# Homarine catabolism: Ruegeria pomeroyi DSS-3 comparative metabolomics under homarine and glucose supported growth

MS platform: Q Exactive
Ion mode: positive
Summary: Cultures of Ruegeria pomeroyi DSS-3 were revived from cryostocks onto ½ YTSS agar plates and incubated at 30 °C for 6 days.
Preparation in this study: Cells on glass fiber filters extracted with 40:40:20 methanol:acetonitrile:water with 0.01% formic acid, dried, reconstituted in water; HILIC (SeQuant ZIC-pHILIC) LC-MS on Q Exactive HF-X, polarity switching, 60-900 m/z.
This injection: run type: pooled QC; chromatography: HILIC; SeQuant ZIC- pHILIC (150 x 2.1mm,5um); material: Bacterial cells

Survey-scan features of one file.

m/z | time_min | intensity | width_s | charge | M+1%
168.9460 | 17.02 | 4.2e4 | 166 | - | -
161.9988 | 17.02 | 2.0e4 | 124 | - | -
237.0009 | 17.02 | 1.6e4 | 55 | - | -
140.0212 | 17.10 | 4.1e4 | 152 | - | -
105.0427 | 17.14 | 4.8e4 | 50 | - | -
136.9498 | 17.15 | 3.4e4 | 136 | - | -
250.1779 | 17.15 | 2.0e4 | 158 | - | -
203.9557 | 17.18 | 8.5e4 | 154 | - | -
133.0972 | 17.25 | 8.4e4 | 34 | - | -
116.0709 | 17.25 | 7.0e4 | 40 | - | -
76.0764 | 17.26 | 4.9e4 | 35 | - | -
115.0869 | 17.26 | 2.4e4 | 43 | - | -
156.9907 | 17.26 | 1.7e4 | 34 | - | -
212.9860 | 17.28 | 2.8e4 | 54 | - | -
101.0714 | 17.31 | 1.2e5 | 111 | - | -
105.0451 | 17.34 | 2.2e4 | 32 | - | -
112.0621 | 17.36 | 5.1e4 | 16 | - | -
120.0559 | 17.36 | 1.7e4 | 16 | - | -
215.0886 | 17.36 | 1.6e4 | 18 | - | -
96.0561 | 17.39 | 2.4e4 | 27 | - | -
141.0004 | 17.42 | 8.0e4 | 11 | - | -
202.9219 | 17.44 | 8.3e4 | 184 | - | -
105.1107 | 17.46 | 2.5e4 | 42 | - | -
61.0422 | 17.46 | 1.9e4 | 42 | - | -
152.0918 | 17.47 | 2.6e4 | 28 | - | -
261.9462 | 17.47 | 1.8e4 | 101 | - | -
80.0501 | 17.52 | 8.4e4 | 121 | - | -
216.0953 | 17.52 | 1.6e4 | 21 | - | -
186.9441 | 17.55 | 7.1e4 | 164 | - | -
304.9368 | 17.55 | 2.9e4 | 114 | - | -
195.9744 | 17.62 | 2.8e4 | 135 | - | -
226.9365 | 17.63 | 1.8e4 | 147 | - | -
122.0065 | 17.66 | 8.2e4 | 235 | - | -
111.0687 | 17.70 | 1.3e5 | 144 | - | -
158.0772 | 17.70 | 3.8e4 | 145 | - | -
400.8875 | 17.73 | 6.6e4 | 309 | 1 | 31
60.0582 | 17.74 | 2.1e5 | 7 | - | -
95.0690 | 17.78 | 3.7e4 | 55 | - | -
422.8693 | 17.79 | 1.8e4 | 46 | - | -
80.0501 | 17.90 | 9.3e4 | 32 | - | -
156.0769 | 17.95 | 7.7e4 | 178 | - | -
352.2594 | 17.95 | 2.9e4 | 149 | - | -
162.0087 | 17.95 | 2.7e4 | 182 | - | -
474.8935 | 18.03 | 2.3e4 | 96 | - | -
60.0582 | 18.13 | 2.2e5 | 15 | - | -
397.9146 | 18.18 | 1.7e4 | 56 | - | -
125.0381 | 18.19 | 8.4e4 | 278 | - | -
179.0353 | 18.19 | 1.8e4 | 68 | - | -
117.1138 | 18.24 | 3.0e4 | 201 | - | -
176.1394 | 18.27 | 5.4e4 | 487 | - | -
60.0582 | 18.29 | 2.2e5 | 12 | - | -
95.0496 | 18.29 | 5.8e4 | 115 | - | -
396.9161 | 18.29 | 4.8e4 | 244 | - | -
322.9101 | 18.34 | 3.5e4 | 246 | - | -
216.0952 | 18.47 | 1.6e4 | 47 | - | -
60.0582 | 18.55 | 2.2e5 | 13 | - | -
96.0561 | 18.60 | 2.0e4 | 23 | - | -
149.0598 | 18.61 | 1.7e4 | 32 | - | -
95.0496 | 18.68 | 5.3e4 | 17 | - | -
391.9606 | 18.71 | 5.5e4 | 198 | 1 | 29
123.1000 | 18.74 | 7.2e4 | 303 | - | -
60.0582 | 18.77 | 2.0e5 | 8 | - | -
60.0582 | 18.91 | 2.2e5 | 6 | - | -
80.0501 | 18.91 | 8.3e4 | 38 | - | -
112.0621 | 18.92 | 4.0e4 | 18 | - | -
122.0715 | 18.94 | 5.2e4 | 137 | - | -
123.0555 | 18.97 | 4.8e4 | 241 | - | -
101.0714 | 18.99 | 1.3e5 | 88 | - | -
382.8768 | 18.99 | 1.7e4 | 132 | - | -
140.0818 | 19.00 | 3.8e4 | 125 | - | -
60.0582 | 19.02 | 2.2e5 | 7 | - | -
269.1252 | 19.08 | 7.1e4 | 55 | - | -
60.0582 | 19.15 | 2.1e5 | 19 | - | -
125.0380 | 19.20 | 7.7e4 | 8 | - | -
469.9380 | 19.21 | 2.2e4 | 136 | - | -
94.0456 | 19.33 | 5.3e4 | 329 | - | -
61.0422 | 19.38 | 2.4e4 | 102 | - | -
143.0485 | 19.46 | 3.1e4 | 105 | - | -
60.0582 | 19.49 | 2.1e5 | 11 | - | -
61.0422 | 19.49 | 2.5e4 | 10 | - | -
390.9640 | 19.49 | 1.8e4 | 67 | - | -
141.0004 | 19.51 | 1.0e5 | 123 | - | -
320.9690 | 19.51 | 1.8e4 | 102 | - | -
130.0864 | 19.54 | 7.8e4 | 32 | 1 | 11
147.1128 | 19.56 | 1.3e5 | 26 | - | -
60.0674 | 19.57 | 4.0e4 | 239 | - | -
244.9329 | 19.62 | 2.7e4 | 178 | - | -
84.0814 | 19.62 | 2.7e4 | 32 | - | -
60.0582 | 19.67 | 2.1e5 | 12 | - | -
112.0509 | 19.67 | 4.2e4 | 337 | - | -
216.0954 | 19.68 | 1.9e4 | 20 | - | -
77.0426 | 19.70 | 7.7e4 | 85 | - | -
60.0582 | 19.80 | 2.2e5 | 5 | - | -
286.2488 | 19.88 | 2.8e4 | 311 | - | -
61.0422 | 19.91 | 2.4e4 | 24 | - | -
60.0582 | 20.09 | 2.1e5 | 7 | - | -
60.0674 | 20.21 | 3.5e4 | 19 | - | -
101.0714 | 20.22 | 1.3e5 | 28 | - | -
120.0559 | 20.22 | 1.8e4 | 26 | - | -
75.0560 | 20.24 | 1.4e5 | 79 | - | -
